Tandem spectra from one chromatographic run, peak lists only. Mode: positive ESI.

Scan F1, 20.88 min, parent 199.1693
[53.003,11]
[55.055,16]
[69.070,100]
[83.086,2]
[111.116,74]

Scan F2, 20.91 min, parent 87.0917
[53.039,13]
[58.066,8]
[70.065,100]
[87.092,13]

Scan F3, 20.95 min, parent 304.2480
[53.002,5]
[55.054,12]
[69.070,77]
[71.049,2]
[83.086,3]
[111.116,100]
[199.168,13]

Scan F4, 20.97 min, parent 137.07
[94.065,37]
[110.060,14]
[111.867,4]
[137.071,100]

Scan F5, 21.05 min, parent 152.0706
[65.039,33]
[69.070,7]
[80.896,5]
[110.060,100]
[111.044,13]
[118.891,5]
[152.071,76]

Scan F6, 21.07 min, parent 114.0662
[72.044,2]
[86.060,5]
[86.071,11]
[104.082,2]
[114.066,100]

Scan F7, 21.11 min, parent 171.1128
[55.055,5]
[57.057,9]
[72.044,19]
[84.081,12]
[89.071,9]
[108.080,11]
[111.092,9]
[114.958,2]
[125.108,100]
[141.841,2]
[154.087,3]
[171.113,85]

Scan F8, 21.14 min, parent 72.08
[55.055,20]
[57.058,11]
[58.889,1]
[70.029,1]
[72.081,100]

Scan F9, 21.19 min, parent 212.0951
[53.003,2]
[58.065,13]
[59.050,3]
[70.065,2]
[72.081,11]
[86.096,1]
[88.075,3]
[90.092,8]
[123.011,11]
[141.021,1]
[168.069,4]
[212.096,100]

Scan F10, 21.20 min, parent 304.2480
[53.002,6]
[55.054,11]
[69.070,69]
[83.086,3]
[111.116,100]
[199.168,12]

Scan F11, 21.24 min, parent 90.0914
[70.065,13]
[72.081,100]
[73.084,6]
[90.091,51]

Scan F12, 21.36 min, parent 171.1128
[55.055,4]
[57.057,9]
[58.065,2]
[72.045,15]
[72.081,2]
[83.085,3]
[84.081,13]
[89.071,3]
[108.081,14]
[111.092,4]
[125.108,100]
[153.101,2]
[154.087,2]
[171.113,91]

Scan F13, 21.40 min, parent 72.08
[51.525,1]
[55.055,24]
[56.687,1]
[56.748,1]
[57.058,13]
[57.897,1]
[59.616,1]
[66.624,2]
[72.081,100]

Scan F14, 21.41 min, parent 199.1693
[53.002,9]
[55.054,14]
[69.070,100]
[71.049,2]
[83.085,3]
[111.116,69]

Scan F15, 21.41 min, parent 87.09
[53.039,11]
[58.065,3]
[70.065,100]
[87.092,11]

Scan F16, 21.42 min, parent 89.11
[55.054,18]
[57.057,5]
[72.045,10]
[72.081,100]

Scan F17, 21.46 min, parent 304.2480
[53.003,5]
[55.055,12]
[69.070,77]
[71.049,2]
[83.086,3]
[111.116,100]
[199.169,12]

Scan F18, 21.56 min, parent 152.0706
[59.049,7]
[65.039,27]
[69.070,7]
[72.983,5]
[92.050,12]
[95.029,6]
[110.060,100]
[111.044,23]
[121.882,5]
[152.071,96]

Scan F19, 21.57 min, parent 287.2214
[53.003,7]
[55.054,13]
[69.070,86]
[111.116,100]
[142.176,3]
[201.911,3]
[266.225,4]

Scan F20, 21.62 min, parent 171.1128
[55.054,4]
[57.057,10]
[72.044,11]
[84.081,6]
[89.071,3]
[108.080,11]
[111.091,6]
[125.108,100]
[171.113,100]

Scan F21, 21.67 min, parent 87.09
[53.039,11]
[58.066,3]
[70.065,100]
[87.092,11]

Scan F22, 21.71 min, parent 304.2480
[53.003,6]
[55.055,11]
[69.070,75]
[83.085,3]
[111.116,100]
[199.168,11]

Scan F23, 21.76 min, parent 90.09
[56.049,3]
[70.065,14]
[72.081,100]
[73.084,5]
[90.091,50]

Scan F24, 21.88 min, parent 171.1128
[55.055,3]
[57.057,11]
[58.065,2]
[72.044,13]
[84.081,7]
[89.071,4]
[108.081,15]
[111.092,2]
[125.108,100]
[126.092,3]
[154.087,3]
[171.113,85]

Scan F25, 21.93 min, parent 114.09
[72.044,11]
[86.060,20]
[86.071,52]
[104.081,8]
[114.091,100]

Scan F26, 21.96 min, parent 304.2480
[53.003,5]
[55.054,12]
[69.070,76]
[71.049,2]
[83.085,3]
[111.116,100]
[199.168,12]

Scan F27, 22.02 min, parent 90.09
[70.065,11]
[72.081,100]
[73.084,3]
[79.913,3]
[90.091,56]

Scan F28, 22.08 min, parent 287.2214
[53.003,4]
[55.054,12]
[69.070,88]
[111.116,100]
[178.964,3]
[199.169,3]

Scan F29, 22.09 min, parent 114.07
[60.967,10]
[72.044,13]
[86.071,100]
[104.081,11]

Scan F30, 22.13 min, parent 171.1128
[55.054,3]
[57.057,10]
[72.044,13]
[84.081,11]
[89.071,4]
[108.080,11]
[111.092,7]
[125.108,100]
[142.085,2]
[154.087,3]
[171.113,92]

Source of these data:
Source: Homo sapiens
Instrument: Q Exactive
Smoking: NonSmoker
Material: urine
Extract: chloroform/methanol/water (1:3:1)
Clinical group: resistant hypertension patients
Method: pHILIC, Q Exactive, positive mode MS/MS
Data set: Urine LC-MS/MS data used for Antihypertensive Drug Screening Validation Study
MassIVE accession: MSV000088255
